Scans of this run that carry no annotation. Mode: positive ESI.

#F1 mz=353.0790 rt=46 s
| mass/charge | I(rel) |
| :--- | :--- |
| 114.136 | 9 |
| 155.080 | 10 |
| 213.023 | 9 |
| 251.888 | 10 |
| 256.069 | 10 |
| 260.080 | 10 |
| 269.901 | 13 |
| 296.912 | 8 |
| 300.154 | 8 |
| 302.767 | 7 |
| 303.868 | 8 |
| 312.845 | 8 |
| 319.124 | 9 |
| 325.308 | 10 |
| 332.864 | 9 |
| 342.914 | 13 |
| 351.229 | 10 |
| 353.081 | 100 |

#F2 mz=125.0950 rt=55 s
| mass/charge | I(rel) |
| :--- | :--- |
| 90.942 | 13 |
| 99.003 | 32 |
| 107.086 | 48 |
| 125.095 | 100 |

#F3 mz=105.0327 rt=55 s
| mass/charge | I(rel) |
| :--- | :--- |
| 77.187 | 3 |
| 93.229 | 3 |
| 95.048 | 23 |
| 97.435 | 28 |
| 101.533 | 28 |
| 105.033 | 100 |

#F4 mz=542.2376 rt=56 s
| mass/charge | I(rel) |
| :--- | :--- |
| 97.100 | 10 |
| 112.982 | 13 |
| 149.061 | 12 |
| 225.111 | 10 |
| 226.119 | 9 |
| 227.063 | 9 |
| 227.128 | 11 |
| 228.119 | 31 |
| 229.068 | 13 |
| 229.118 | 12 |
| 335.032 | 9 |
| 337.106 | 100 |
| 337.144 | 10 |
| 337.207 | 10 |
| 338.108 | 66 |
| 341.117 | 12 |
| 375.094 | 10 |
| 502.073 | 11 |

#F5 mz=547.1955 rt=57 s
| mass/charge | I(rel) |
| :--- | :--- |
| 150.057 | 6 |
| 169.010 | 6 |
| 197.183 | 7 |
| 205.130 | 7 |
| 233.077 | 20 |
| 234.135 | 5 |
| 262.101 | 6 |
| 284.153 | 6 |
| 310.964 | 6 |
| 315.117 | 5 |
| 336.280 | 5 |
| 337.105 | 100 |
| 337.165 | 9 |
| 338.108 | 21 |
| 339.109 | 10 |
| 349.201 | 5 |
| 407.052 | 6 |
| 527.499 | 6 |

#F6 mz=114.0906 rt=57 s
| mass/charge | I(rel) |
| :--- | :--- |
| 79.050 | 8 |
| 86.058 | 8 |
| 95.051 | 13 |
| 97.065 | 12 |
| 114.090 | 100 |

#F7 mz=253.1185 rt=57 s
| mass/charge | I(rel) |
| :--- | :--- |
| 86.108 | 35 |
| 97.061 | 32 |
| 118.088 | 31 |
| 120.114 | 36 |
| 123.080 | 38 |
| 139.048 | 100 |
| 175.063 | 34 |
| 195.067 | 27 |
| 195.115 | 35 |
| 198.934 | 40 |
| 200.130 | 28 |
| 220.075 | 32 |
| 227.051 | 32 |
| 235.164 | 28 |
| 237.092 | 34 |
| 237.217 | 64 |
| 246.048 | 40 |
| 253.118 | 100 |

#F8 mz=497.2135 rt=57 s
| mass/charge | I(rel) |
| :--- | :--- |
| 156.134 | 6 |
| 185.079 | 12 |
| 227.096 | 7 |
| 228.120 | 7 |
| 268.078 | 7 |
| 268.121 | 7 |
| 270.018 | 6 |
| 281.095 | 7 |
| 289.232 | 7 |
| 335.075 | 9 |
| 337.106 | 100 |
| 338.111 | 29 |
| 343.150 | 8 |
| 354.102 | 8 |
| 355.102 | 7 |
| 359.083 | 8 |
| 365.138 | 29 |
| 366.133 | 9 |

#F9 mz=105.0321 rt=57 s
| mass/charge | I(rel) |
| :--- | :--- |
| 87.040 | 21 |
| 103.053 | 18 |
| 105.032 | 100 |

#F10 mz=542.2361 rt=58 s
| mass/charge | I(rel) |
| :--- | :--- |
| 149.058 | 9 |
| 189.043 | 6 |
| 221.241 | 6 |
| 225.106 | 7 |
| 228.120 | 11 |
| 229.126 | 9 |
| 277.034 | 5 |
| 285.965 | 6 |
| 313.102 | 5 |
| 315.869 | 6 |
| 323.057 | 5 |
| 333.211 | 5 |
| 336.313 | 6 |
| 337.043 | 5 |
| 337.105 | 100 |
| 338.105 | 37 |
| 381.174 | 5 |
| 429.032 | 6 |

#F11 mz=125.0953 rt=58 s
| mass/charge | I(rel) |
| :--- | :--- |
| 83.048 | 31 |
| 84.957 | 26 |
| 96.053 | 36 |
| 97.059 | 36 |
| 97.108 | 36 |
| 106.993 | 39 |
| 107.089 | 29 |
| 108.040 | 38 |
| 125.093 | 100 |

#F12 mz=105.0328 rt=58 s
| mass/charge | I(rel) |
| :--- | :--- |
| 96.632 | 4 |
| 105.033 | 100 |

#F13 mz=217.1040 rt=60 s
| mass/charge | I(rel) |
| :--- | :--- |
| 93.072 | 19 |
| 99.042 | 33 |
| 105.034 | 19 |
| 107.089 | 18 |
| 113.094 | 17 |
| 125.053 | 20 |
| 127.072 | 21 |
| 151.940 | 18 |
| 153.091 | 17 |
| 155.068 | 20 |
| 156.114 | 19 |
| 181.087 | 24 |
| 183.102 | 59 |
| 187.074 | 23 |
| 195.064 | 17 |
| 196.057 | 26 |
| 211.048 | 23 |
| 217.106 | 100 |

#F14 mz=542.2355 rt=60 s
| mass/charge | I(rel) |
| :--- | :--- |
| 149.060 | 17 |
| 150.057 | 9 |
| 167.074 | 9 |
| 182.100 | 7 |
| 191.060 | 9 |
| 191.109 | 9 |
| 225.110 | 9 |
| 228.121 | 28 |
| 238.962 | 9 |
| 260.857 | 8 |
| 316.127 | 8 |
| 337.104 | 100 |
| 338.106 | 28 |
| 339.106 | 8 |
| 340.109 | 8 |
| 361.196 | 8 |
| 366.108 | 7 |
| 367.102 | 10 |

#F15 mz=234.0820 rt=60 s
| mass/charge | I(rel) |
| :--- | :--- |
| 95.083 | 28 |
| 100.068 | 30 |
| 101.059 | 24 |
| 105.036 | 20 |
| 130.979 | 29 |
| 135.080 | 13 |
| 158.087 | 21 |
| 161.965 | 27 |
| 163.075 | 21 |
| 180.067 | 35 |
| 181.085 | 21 |
| 188.109 | 28 |
| 199.097 | 20 |
| 201.107 | 27 |
| 207.025 | 26 |
| 215.096 | 24 |
| 217.122 | 16 |
| 234.081 | 100 |

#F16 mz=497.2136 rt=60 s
| mass/charge | I(rel) |
| :--- | :--- |
| 115.038 | 8 |
| 133.059 | 7 |
| 135.083 | 7 |
| 169.084 | 8 |
| 185.079 | 12 |
| 197.091 | 7 |
| 209.079 | 8 |
| 231.030 | 8 |
| 251.122 | 8 |
| 276.865 | 8 |
| 281.112 | 7 |
| 337.105 | 100 |
| 337.169 | 7 |
| 338.108 | 13 |
| 364.953 | 9 |
| 365.135 | 37 |
| 366.136 | 10 |
| 366.196 | 9 |

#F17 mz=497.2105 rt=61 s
| mass/charge | I(rel) |
| :--- | :--- |
| 149.077 | 4 |
| 155.801 | 4 |
| 163.080 | 6 |
| 181.095 | 9 |
| 183.099 | 4 |
| 185.079 | 8 |
| 196.074 | 5 |
| 199.796 | 5 |
| 209.075 | 4 |
| 229.814 | 5 |
| 281.068 | 5 |
| 337.104 | 100 |
| 338.108 | 14 |
| 339.106 | 5 |
| 353.085 | 5 |
| 359.023 | 4 |
| 365.134 | 29 |
| 366.133 | 5 |

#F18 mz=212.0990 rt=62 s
| mass/charge | I(rel) |
| :--- | :--- |
| 105.031 | 15 |
| 105.049 | 5 |
| 109.063 | 6 |
| 110.033 | 4 |
| 121.101 | 4 |
| 123.042 | 5 |
| 125.061 | 4 |
| 135.043 | 5 |
| 149.060 | 100 |
| 150.059 | 11 |
| 151.042 | 5 |
| 151.075 | 4 |
| 151.123 | 5 |
| 161.066 | 5 |
| 167.144 | 4 |
| 193.120 | 4 |
| 195.122 | 4 |
| 196.126 | 4 |

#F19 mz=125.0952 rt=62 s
| mass/charge | I(rel) |
| :--- | :--- |
| 83.055 | 29 |
| 107.080 | 30 |
| 125.094 | 100 |

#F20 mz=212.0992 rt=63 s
| mass/charge | I(rel) |
| :--- | :--- |
| 89.058 | 10 |
| 105.032 | 51 |
| 105.071 | 7 |
| 107.087 | 9 |
| 109.025 | 9 |
| 110.036 | 9 |
| 135.041 | 9 |
| 135.108 | 7 |
| 136.085 | 7 |
| 149.060 | 100 |
| 150.062 | 14 |
| 153.094 | 7 |
| 167.072 | 7 |
| 175.140 | 7 |
| 182.057 | 11 |
| 195.063 | 7 |
| 195.095 | 8 |
| 195.123 | 7 |

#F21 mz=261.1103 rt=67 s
| mass/charge | I(rel) |
| :--- | :--- |
| 81.067 | 16 |
| 84.040 | 18 |
| 99.045 | 38 |
| 125.093 | 15 |
| 127.111 | 21 |
| 131.070 | 16 |
| 132.103 | 17 |
| 143.105 | 52 |
| 153.096 | 17 |
| 183.145 | 16 |
| 188.068 | 15 |
| 215.052 | 15 |
| 225.081 | 16 |
| 227.155 | 14 |
| 239.039 | 18 |
| 244.140 | 15 |
| 245.068 | 15 |
| 261.110 | 100 |

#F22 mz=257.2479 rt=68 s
| mass/charge | I(rel) |
| :--- | :--- |
| 89.056 | 33 |
| 107.050 | 23 |
| 110.007 | 33 |
| 114.089 | 27 |
| 127.077 | 31 |
| 133.091 | 31 |
| 163.076 | 55 |
| 164.087 | 38 |
| 177.113 | 27 |
| 197.082 | 24 |
| 206.159 | 26 |
| 214.924 | 22 |
| 219.221 | 24 |
| 239.135 | 42 |
| 240.104 | 24 |
| 241.143 | 25 |
| 251.049 | 22 |
| 257.250 | 100 |

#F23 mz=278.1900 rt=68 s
| mass/charge | I(rel) |
| :--- | :--- |
| 106.067 | 75 |
| 113.058 | 95 |
| 115.055 | 83 |
| 118.103 | 65 |
| 130.122 | 88 |
| 141.090 | 79 |
| 149.062 | 72 |
| 178.072 | 73 |
| 181.082 | 75 |
| 184.984 | 100 |
| 191.079 | 81 |
| 192.086 | 72 |
| 197.993 | 100 |
| 204.089 | 75 |
| 233.129 | 65 |
| 233.156 | 65 |
| 261.094 | 92 |
| 261.175 | 80 |

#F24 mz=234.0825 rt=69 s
| mass/charge | I(rel) |
| :--- | :--- |
| 104.942 | 51 |
| 129.090 | 43 |
| 130.976 | 49 |
| 136.050 | 76 |
| 142.122 | 47 |
| 169.082 | 33 |
| 189.973 | 56 |
| 197.110 | 34 |
| 199.055 | 41 |
| 199.097 | 68 |
| 199.130 | 52 |
| 201.150 | 50 |
| 205.019 | 50 |
| 209.984 | 56 |
| 215.047 | 55 |
| 217.104 | 51 |
| 219.068 | 43 |
| 234.081 | 100 |

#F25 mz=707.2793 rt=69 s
| mass/charge | I(rel) |
| :--- | :--- |
| 105.032 | 16 |
| 163.077 | 14 |
| 215.067 | 15 |
| 243.084 | 16 |
| 271.045 | 12 |
| 311.072 | 14 |
| 332.152 | 17 |
| 334.097 | 20 |
| 338.102 | 12 |
| 349.082 | 14 |
| 365.134 | 100 |
| 366.137 | 50 |
| 390.042 | 14 |
| 413.067 | 14 |
| 462.975 | 16 |
| 551.609 | 14 |
| 604.140 | 14 |
| 616.994 | 13 |

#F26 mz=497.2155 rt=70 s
| mass/charge | I(rel) |
| :--- | :--- |
| 114.151 | 5 |
| 143.083 | 8 |
| 146.051 | 7 |
| 185.083 | 21 |
| 197.079 | 6 |
| 199.027 | 8 |
| 231.206 | 5 |
| 233.078 | 7 |
| 253.870 | 6 |
| 254.066 | 6 |
| 281.102 | 6 |
| 334.962 | 5 |
| 337.105 | 100 |
| 338.109 | 14 |
| 339.112 | 8 |
| 365.138 | 10 |
| 479.179 | 6 |
| 495.180 | 5 |

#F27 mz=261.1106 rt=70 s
| mass/charge | I(rel) |
| :--- | :--- |
| 82.025 | 37 |
| 99.043 | 38 |
| 118.047 | 36 |
| 128.159 | 41 |
| 132.106 | 46 |
| 143.107 | 38 |
| 144.045 | 37 |
| 165.053 | 32 |
| 172.125 | 36 |
| 176.080 | 40 |
| 189.122 | 42 |
| 219.032 | 33 |
| 226.147 | 43 |
| 227.126 | 33 |
| 233.032 | 35 |
| 244.137 | 43 |
| 247.075 | 44 |
| 261.111 | 100 |

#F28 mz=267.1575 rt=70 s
| mass/charge | I(rel) |
| :--- | :--- |
| 107.052 | 60 |
| 109.069 | 79 |
| 111.048 | 60 |
| 132.103 | 81 |
| 141.086 | 78 |
| 174.115 | 60 |
| 180.102 | 69 |
| 181.013 | 64 |
| 187.012 | 62 |
| 207.059 | 65 |
| 215.018 | 91 |
| 215.061 | 62 |
| 219.059 | 61 |
| 231.158 | 61 |
| 249.113 | 76 |
| 249.159 | 73 |
| 251.037 | 78 |
| 267.156 | 100 |

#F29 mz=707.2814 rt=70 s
| mass/charge | I(rel) |
| :--- | :--- |
| 168.060 | 9 |
| 172.112 | 11 |
| 224.068 | 8 |
| 259.052 | 9 |
| 303.033 | 9 |
| 304.978 | 9 |
| 361.098 | 8 |
| 365.082 | 9 |
| 365.138 | 100 |
| 366.138 | 15 |
| 367.134 | 10 |
| 368.326 | 9 |
| 369.036 | 9 |
| 401.112 | 9 |
| 416.051 | 10 |
| 482.841 | 9 |
| 513.500 | 12 |
| 524.117 | 10 |

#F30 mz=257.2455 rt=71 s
| mass/charge | I(rel) |
| :--- | :--- |
| 85.027 | 29 |
| 89.062 | 27 |
| 105.034 | 31 |
| 112.990 | 35 |
| 117.092 | 30 |
| 126.100 | 29 |
| 138.945 | 35 |
| 141.095 | 27 |
| 160.995 | 37 |
| 161.993 | 30 |
| 163.080 | 32 |
| 164.079 | 29 |
| 168.140 | 25 |
| 194.005 | 30 |
| 215.029 | 26 |
| 219.232 | 28 |
| 239.148 | 100 |
| 257.247 | 48 |

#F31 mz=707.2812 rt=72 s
| mass/charge | I(rel) |
| :--- | :--- |
| 162.976 | 11 |
| 163.073 | 10 |
| 247.075 | 11 |
| 335.089 | 11 |
| 345.156 | 11 |
| 345.865 | 10 |
| 354.057 | 10 |
| 362.096 | 8 |
| 365.136 | 100 |
| 366.140 | 20 |
| 380.208 | 9 |
| 466.081 | 9 |
| 501.160 | 10 |
| 546.105 | 9 |
| 547.081 | 11 |
| 550.172 | 11 |
| 573.146 | 10 |
| 644.858 | 11 |

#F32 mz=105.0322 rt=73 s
| mass/charge | I(rel) |
| :--- | :--- |
| 99.025 | 39 |
| 105.033 | 100 |

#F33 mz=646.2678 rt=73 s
| mass/charge | I(rel) |
| :--- | :--- |
| 149.061 | 100 |
| 150.062 | 10 |
| 201.135 | 9 |
| 299.153 | 9 |
| 315.123 | 62 |
| 315.177 | 9 |
| 315.936 | 13 |
| 316.126 | 18 |
| 317.148 | 12 |
| 332.149 | 26 |
| 337.103 | 60 |
| 338.108 | 9 |
| 339.107 | 11 |
| 365.189 | 9 |
| 371.077 | 9 |
| 387.033 | 8 |
| 428.114 | 9 |
| 461.146 | 10 |

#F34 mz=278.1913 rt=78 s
| mass/charge | I(rel) |
| :--- | :--- |
| 87.042 | 31 |
| 92.053 | 38 |
| 99.047 | 35 |
| 167.103 | 31 |
| 173.068 | 35 |
| 177.087 | 37 |
| 178.072 | 30 |
| 183.064 | 30 |
| 184.058 | 34 |
| 191.084 | 58 |
| 195.123 | 29 |
| 207.148 | 29 |
| 216.100 | 37 |
| 227.218 | 34 |
| 233.130 | 31 |
| 262.110 | 35 |
| 268.062 | 37 |
| 278.192 | 100 |

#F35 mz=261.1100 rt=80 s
| mass/charge | I(rel) |
| :--- | :--- |
| 107.085 | 59 |
| 128.989 | 50 |
| 132.103 | 68 |
| 143.105 | 92 |
| 162.007 | 100 |
| 167.108 | 55 |
| 174.900 | 60 |
| 199.094 | 53 |
| 207.097 | 71 |
| 207.140 | 68 |
| 209.151 | 55 |
| 215.029 | 56 |
| 221.114 | 54 |
| 225.153 | 75 |
| 243.034 | 94 |
| 244.059 | 50 |
| 247.037 | 59 |
| 256.885 | 51 |

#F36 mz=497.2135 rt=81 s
| mass/charge | I(rel) |
| :--- | :--- |
| 148.190 | 3 |
| 153.077 | 4 |
| 157.089 | 4 |
| 167.067 | 3 |
| 184.196 | 4 |
| 185.082 | 11 |
| 194.055 | 4 |
| 202.828 | 3 |
| 262.036 | 4 |
| 263.090 | 3 |
| 281.729 | 4 |
| 335.180 | 4 |
| 337.105 | 100 |
| 338.111 | 27 |
| 339.114 | 3 |
| 347.135 | 4 |
| 365.145 | 6 |
| 435.126 | 4 |

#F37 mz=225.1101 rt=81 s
| mass/charge | I(rel) |
| :--- | :--- |
| 95.083 | 52 |
| 103.101 | 45 |
| 105.032 | 37 |
| 111.048 | 34 |
| 111.077 | 40 |
| 123.117 | 14 |
| 125.093 | 45 |
| 127.112 | 43 |
| 143.104 | 30 |
| 159.968 | 23 |
| 168.034 | 32 |
| 170.847 | 18 |
| 179.057 | 38 |
| 182.973 | 27 |
| 191.145 | 31 |
| 207.097 | 47 |
| 211.106 | 32 |
| 225.112 | 100 |

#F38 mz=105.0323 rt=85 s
| mass/charge | I(rel) |
| :--- | :--- |
| 83.597 | 4 |
| 85.223 | 6 |
| 90.299 | 3 |
| 95.267 | 34 |
| 105.034 | 100 |

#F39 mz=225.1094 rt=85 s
| mass/charge | I(rel) |
| :--- | :--- |
| 95.063 | 32 |
| 105.031 | 34 |
| 121.103 | 37 |
| 159.972 | 54 |
| 163.080 | 34 |
| 165.046 | 31 |
| 165.089 | 28 |
| 165.125 | 35 |
| 180.102 | 36 |
| 183.110 | 32 |
| 184.101 | 32 |
| 185.084 | 30 |
| 190.088 | 29 |
| 197.149 | 29 |
| 207.138 | 60 |
| 209.152 | 27 |
| 223.087 | 31 |
| 225.113 | 100 |

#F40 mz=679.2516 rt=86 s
| mass/charge | I(rel) |
| :--- | :--- |
| 163.070 | 4 |
| 243.096 | 4 |
| 285.350 | 4 |
| 330.011 | 3 |
| 335.318 | 3 |
| 337.104 | 62 |
| 338.109 | 6 |
| 339.117 | 6 |
| 355.161 | 3 |
| 365.136 | 100 |
| 365.189 | 3 |
| 365.701 | 3 |
| 365.819 | 4 |
| 366.138 | 30 |
| 367.141 | 5 |
| 435.117 | 3 |
| 444.116 | 3 |
| 534.502 | 4 |

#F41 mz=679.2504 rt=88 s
| mass/charge | I(rel) |
| :--- | :--- |
| 105.034 | 3 |
| 150.052 | 3 |
| 193.886 | 3 |
| 243.100 | 5 |
| 244.864 | 3 |
| 263.125 | 3 |
| 284.203 | 2 |
| 337.105 | 46 |
| 338.108 | 16 |
| 339.114 | 3 |
| 340.075 | 3 |
| 365.052 | 3 |
| 365.136 | 100 |
| 365.206 | 3 |
| 366.139 | 22 |
| 373.209 | 2 |
| 407.050 | 2 |
| 491.674 | 2 |

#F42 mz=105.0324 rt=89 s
| mass/charge | I(rel) |
| :--- | :--- |
| 77.861 | 3 |
| 88.897 | 28 |
| 105.034 | 100 |

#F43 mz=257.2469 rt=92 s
| mass/charge | I(rel) |
| :--- | :--- |
| 95.046 | 54 |
| 99.118 | 47 |
| 101.063 | 48 |
| 104.899 | 51 |
| 105.034 | 85 |
| 121.101 | 100 |
| 123.076 | 50 |
| 131.108 | 45 |
| 154.941 | 46 |
| 163.074 | 83 |
| 164.102 | 40 |
| 165.076 | 47 |
| 212.211 | 49 |
| 231.233 | 43 |
| 239.154 | 78 |
| 240.150 | 39 |
| 248.138 | 48 |
| 257.250 | 76 |

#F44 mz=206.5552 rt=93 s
| mass/charge | I(rel) |
| :--- | :--- |
| 102.054 | 48 |
| 105.033 | 100 |
| 106.034 | 40 |
| 123.084 | 39 |
| 133.073 | 36 |
| 146.046 | 43 |
| 147.023 | 39 |
| 147.040 | 39 |
| 147.067 | 49 |
| 151.076 | 52 |
| 159.076 | 30 |
| 160.987 | 45 |
| 171.100 | 34 |
| 173.080 | 54 |
| 186.086 | 56 |
| 189.114 | 61 |
| 190.072 | 49 |
| 190.115 | 38 |

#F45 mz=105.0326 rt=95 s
| mass/charge | I(rel) |
| :--- | :--- |
| 87.042 | 35 |
| 96.921 | 40 |
| 105.033 | 100 |

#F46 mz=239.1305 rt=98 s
| mass/charge | I(rel) |
| :--- | :--- |
| 99.043 | 34 |
| 105.036 | 37 |
| 107.048 | 31 |
| 111.080 | 31 |
| 117.088 | 32 |
| 139.109 | 31 |
| 161.114 | 37 |
| 163.074 | 100 |
| 165.081 | 32 |
| 181.080 | 42 |
| 181.091 | 33 |
| 197.018 | 34 |
| 199.007 | 33 |
| 199.111 | 37 |
| 221.079 | 32 |
| 222.085 | 30 |
| 222.144 | 54 |
| 223.109 | 32 |

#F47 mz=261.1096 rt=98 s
| mass/charge | I(rel) |
| :--- | :--- |
| 95.083 | 75 |
| 97.063 | 58 |
| 105.038 | 97 |
| 125.093 | 63 |
| 131.083 | 74 |
| 137.068 | 67 |
| 143.109 | 79 |
| 161.025 | 63 |
| 183.097 | 61 |
| 186.065 | 72 |
| 189.125 | 68 |
| 197.043 | 66 |
| 198.147 | 74 |
| 207.139 | 100 |
| 209.161 | 76 |
| 210.117 | 91 |
| 218.071 | 76 |
| 235.076 | 64 |

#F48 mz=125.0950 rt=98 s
| mass/charge | I(rel) |
| :--- | :--- |
| 84.959 | 99 |
| 97.070 | 30 |
| 97.098 | 56 |
| 103.862 | 37 |
| 107.084 | 100 |
| 108.087 | 50 |
| 125.093 | 36 |

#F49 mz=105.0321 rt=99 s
| mass/charge | I(rel) |
| :--- | :--- |
| 102.163 | 21 |
| 103.053 | 12 |
| 105.033 | 100 |

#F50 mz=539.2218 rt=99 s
| mass/charge | I(rel) |
| :--- | :--- |
| 161.184 | 9 |
| 165.089 | 10 |
| 185.079 | 9 |
| 195.065 | 10 |
| 225.110 | 34 |
| 226.108 | 8 |
| 271.038 | 9 |
| 273.137 | 8 |
| 312.965 | 8 |
| 337.106 | 100 |
| 338.109 | 26 |
| 339.112 | 8 |
| 339.141 | 10 |
| 387.049 | 12 |
| 389.038 | 10 |
| 419.121 | 8 |
| 432.030 | 8 |
| 436.961 | 11 |

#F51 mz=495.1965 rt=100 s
| mass/charge | I(rel) |
| :--- | :--- |
| 85.025 | 8 |
| 85.922 | 8 |
| 87.042 | 8 |
| 132.100 | 8 |
| 149.060 | 8 |
| 162.069 | 8 |
| 167.067 | 8 |
| 181.101 | 8 |
| 185.081 | 19 |
| 195.064 | 10 |
| 211.060 | 8 |
| 317.118 | 12 |
| 337.107 | 100 |
| 337.203 | 8 |
| 338.106 | 30 |
| 338.178 | 9 |
| 339.110 | 19 |
| 426.856 | 9 |

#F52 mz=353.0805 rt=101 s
| mass/charge | I(rel) |
| :--- | :--- |
| 160.990 | 62 |
| 183.099 | 89 |
| 185.106 | 48 |
| 195.064 | 58 |
| 196.246 | 43 |
| 197.077 | 100 |
| 215.032 | 59 |
| 217.171 | 49 |
| 233.074 | 59 |
| 266.064 | 43 |
| 282.991 | 43 |
| 293.057 | 62 |
| 299.160 | 42 |
| 313.190 | 53 |
| 335.300 | 34 |
| 351.064 | 41 |
| 351.172 | 64 |
| 351.216 | 51 |

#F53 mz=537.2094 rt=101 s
| mass/charge | I(rel) |
| :--- | :--- |
| 185.119 | 11 |
| 222.082 | 13 |
| 223.088 | 16 |
| 225.109 | 52 |
| 239.134 | 12 |
| 278.087 | 11 |
| 281.105 | 14 |
| 296.169 | 11 |
| 305.134 | 16 |
| 308.277 | 11 |
| 337.105 | 100 |
| 338.105 | 17 |
| 338.153 | 11 |
| 339.111 | 14 |
| 339.247 | 13 |
| 344.159 | 10 |
| 365.126 | 11 |
| 427.148 | 12 |

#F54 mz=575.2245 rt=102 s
| mass/charge | I(rel) |
| :--- | :--- |
| 163.082 | 21 |
| 209.095 | 15 |
| 233.077 | 16 |
| 257.143 | 18 |
| 260.183 | 14 |
| 261.111 | 29 |
| 263.093 | 20 |
| 264.090 | 15 |
| 266.041 | 16 |
| 278.127 | 17 |
| 289.191 | 16 |
| 323.025 | 16 |
| 337.103 | 100 |
| 339.113 | 16 |
| 365.137 | 82 |
| 365.405 | 14 |
| 366.139 | 35 |
| 377.148 | 14 |

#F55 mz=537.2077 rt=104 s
| mass/charge | I(rel) |
| :--- | :--- |
| 132.105 | 6 |
| 220.158 | 8 |
| 223.097 | 9 |
| 225.110 | 21 |
| 257.034 | 6 |
| 295.161 | 9 |
| 325.000 | 7 |
| 336.678 | 6 |
| 337.105 | 100 |
| 338.109 | 17 |
| 339.122 | 6 |
| 340.342 | 7 |
| 357.022 | 6 |
| 365.135 | 16 |
| 371.085 | 8 |
| 390.973 | 8 |
| 423.135 | 7 |
| 474.201 | 7 |

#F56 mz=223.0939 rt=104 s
| mass/charge | I(rel) |
| :--- | :--- |
| 134.036 | 44 |
| 147.086 | 41 |
| 153.047 | 60 |
| 155.073 | 60 |
| 161.131 | 49 |
| 163.113 | 41 |
| 164.041 | 44 |
| 165.917 | 43 |
| 171.036 | 49 |
| 176.075 | 44 |
| 177.145 | 41 |
| 181.087 | 65 |
| 187.085 | 41 |
| 195.123 | 44 |
| 205.053 | 45 |
| 205.130 | 50 |
| 207.056 | 40 |
| 223.096 | 100 |

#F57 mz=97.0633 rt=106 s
| mass/charge | I(rel) |
| :--- | :--- |
| 88.179 | 4 |
| 88.792 | 4 |
| 97.062 | 100 |

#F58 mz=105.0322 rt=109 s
| mass/charge | I(rel) |
| :--- | :--- |
| 105.032 | 100 |
| 105.066 | 11 |

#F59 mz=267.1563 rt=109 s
| mass/charge | I(rel) |
| :--- | :--- |
| 97.991 | 38 |
| 109.063 | 55 |
| 115.089 | 70 |
| 123.042 | 40 |
| 135.083 | 38 |
| 135.110 | 40 |
| 151.115 | 49 |
| 165.160 | 41 |
| 180.064 | 37 |
| 181.154 | 55 |
| 196.065 | 42 |
| 205.161 | 42 |
| 209.112 | 47 |
| 214.045 | 50 |
| 247.015 | 42 |
| 251.046 | 57 |
| 263.024 | 43 |
| 267.156 | 100 |

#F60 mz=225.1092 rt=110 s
| mass/charge | I(rel) |
| :--- | :--- |
| 87.916 | 23 |
| 95.085 | 26 |
| 98.973 | 24 |
| 105.033 | 27 |
| 105.071 | 26 |
| 131.063 | 23 |
| 136.078 | 26 |
| 143.016 | 26 |
| 149.100 | 52 |
| 159.966 | 23 |
| 165.097 | 51 |
| 167.141 | 27 |
| 179.100 | 30 |
| 191.145 | 26 |
| 207.135 | 28 |
| 208.110 | 24 |
| 209.088 | 33 |
| 225.110 | 100 |

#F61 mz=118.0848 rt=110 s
| mass/charge | I(rel) |
| :--- | :--- |
| 105.146 | 3 |
| 115.051 | 30 |
| 118.084 | 100 |

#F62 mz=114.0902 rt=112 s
| mass/charge | I(rel) |
| :--- | :--- |
| 96.078 | 8 |
| 97.062 | 17 |
| 114.092 | 100 |

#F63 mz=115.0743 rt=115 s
| mass/charge | I(rel) |
| :--- | :--- |
| 97.063 | 18 |
| 115.075 | 100 |

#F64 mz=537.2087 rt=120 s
| mass/charge | I(rel) |
| :--- | :--- |
| 143.100 | 4 |
| 162.094 | 4 |
| 181.050 | 5 |
| 188.125 | 5 |
| 192.066 | 4 |
| 210.082 | 4 |
| 223.094 | 7 |
| 225.048 | 4 |
| 225.112 | 16 |
| 234.092 | 4 |
| 242.125 | 4 |
| 246.132 | 4 |
| 279.162 | 4 |
| 306.239 | 4 |
| 337.105 | 100 |
| 338.107 | 34 |
| 342.116 | 5 |
| 365.135 | 5 |

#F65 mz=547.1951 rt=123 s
| mass/charge | I(rel) |
| :--- | :--- |
| 89.105 | 6 |
| 197.876 | 6 |
| 202.180 | 6 |
| 203.054 | 5 |
| 215.064 | 5 |
| 228.097 | 6 |
| 233.078 | 14 |
| 234.114 | 12 |
| 239.119 | 7 |
| 244.053 | 6 |
| 284.055 | 6 |
| 297.145 | 5 |
| 327.168 | 6 |
| 337.105 | 100 |
| 338.106 | 35 |
| 351.202 | 7 |
| 387.123 | 6 |
| 544.777 | 7 |

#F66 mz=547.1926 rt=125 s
| mass/charge | I(rel) |
| :--- | :--- |
| 163.075 | 5 |
| 219.097 | 5 |
| 228.088 | 5 |
| 233.076 | 31 |
| 234.095 | 5 |
| 234.138 | 5 |
| 258.138 | 5 |
| 299.108 | 6 |
| 325.118 | 5 |
| 337.105 | 100 |
| 337.168 | 5 |
| 338.105 | 17 |
| 338.153 | 6 |
| 339.097 | 5 |
| 344.145 | 6 |
| 365.140 | 7 |
| 526.974 | 5 |
| 545.264 | 5 |

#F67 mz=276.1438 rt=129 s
| mass/charge | I(rel) |
| :--- | :--- |
| 99.043 | 34 |
| 109.104 | 36 |
| 116.032 | 91 |
| 117.037 | 33 |
| 117.073 | 34 |
| 140.114 | 35 |
| 153.087 | 34 |
| 161.894 | 35 |
| 162.037 | 100 |
| 188.076 | 35 |
| 190.080 | 36 |
| 205.039 | 73 |
| 219.144 | 38 |
| 231.134 | 36 |
| 242.140 | 42 |
| 247.068 | 35 |
| 261.168 | 36 |
| 276.146 | 53 |

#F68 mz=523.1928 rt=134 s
| mass/charge | I(rel) |
| :--- | :--- |
| 95.009 | 6 |
| 117.023 | 7 |
| 170.055 | 6 |
| 185.077 | 7 |
| 209.077 | 12 |
| 213.108 | 14 |
| 223.093 | 6 |
| 281.138 | 8 |
| 283.202 | 6 |
| 300.047 | 6 |
| 309.130 | 7 |
| 328.939 | 6 |
| 337.105 | 100 |
| 337.143 | 8 |
| 338.108 | 30 |
| 361.026 | 7 |
| 365.138 | 11 |
| 397.232 | 6 |

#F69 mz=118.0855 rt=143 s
| mass/charge | I(rel) |
| :--- | :--- |
| 91.111 | 15 |
| 105.018 | 14 |
| 118.084 | 100 |

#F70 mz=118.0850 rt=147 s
| mass/charge | I(rel) |
| :--- | :--- |
| 91.043 | 15 |
| 118.086 | 100 |

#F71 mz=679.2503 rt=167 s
| mass/charge | I(rel) |
| :--- | :--- |
| 130.124 | 5 |
| 151.037 | 7 |
| 185.119 | 5 |
| 195.089 | 5 |
| 249.111 | 13 |
| 323.143 | 6 |
| 327.092 | 6 |
| 337.104 | 49 |
| 337.171 | 9 |
| 338.112 | 22 |
| 365.135 | 100 |
| 366.136 | 10 |
| 367.167 | 5 |
| 367.209 | 8 |
| 369.223 | 5 |
| 410.223 | 5 |
| 495.143 | 7 |
| 590.985 | 6 |

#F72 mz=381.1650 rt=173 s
| mass/charge | I(rel) |
| :--- | :--- |
| 143.092 | 13 |
| 167.069 | 13 |
| 179.162 | 13 |
| 181.047 | 15 |
| 183.140 | 12 |
| 207.067 | 17 |
| 229.074 | 21 |
| 250.153 | 13 |
| 274.104 | 13 |
| 285.129 | 14 |
| 333.133 | 18 |
| 345.136 | 23 |
| 363.155 | 18 |
| 363.212 | 22 |
| 364.167 | 16 |
| 379.131 | 18 |
| 379.179 | 17 |
| 381.165 | 100 |

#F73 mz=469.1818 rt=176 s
| mass/charge | I(rel) |
| :--- | :--- |
| 89.056 | 23 |
| 151.037 | 65 |
| 152.043 | 42 |
| 169.053 | 31 |
| 191.081 | 100 |
| 204.084 | 22 |
| 235.132 | 25 |
| 253.141 | 36 |
| 267.158 | 80 |
| 295.084 | 34 |
| 313.092 | 26 |
| 325.138 | 38 |
| 326.136 | 27 |
| 422.187 | 31 |
| 451.175 | 23 |
| 452.165 | 29 |
| 467.217 | 28 |
| 467.259 | 46 |

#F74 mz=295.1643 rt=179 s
| mass/charge | I(rel) |
| :--- | :--- |
| 79.915 | 22 |
| 89.056 | 21 |
| 99.041 | 30 |
| 100.086 | 23 |
| 133.066 | 22 |
| 135.100 | 23 |
| 139.051 | 66 |
| 140.055 | 21 |
| 174.089 | 26 |
| 180.912 | 21 |
| 181.093 | 25 |
| 193.087 | 22 |
| 210.094 | 28 |
| 258.183 | 27 |
| 279.134 | 49 |
| 279.175 | 32 |
| 293.140 | 32 |
| 295.165 | 100 |

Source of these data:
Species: Homo sapiens
MS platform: maXis
Preparation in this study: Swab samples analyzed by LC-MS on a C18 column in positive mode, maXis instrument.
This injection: material: skin swab, hand; method: C18 column, positive mode, maXis
Dataset: Surferbiome London
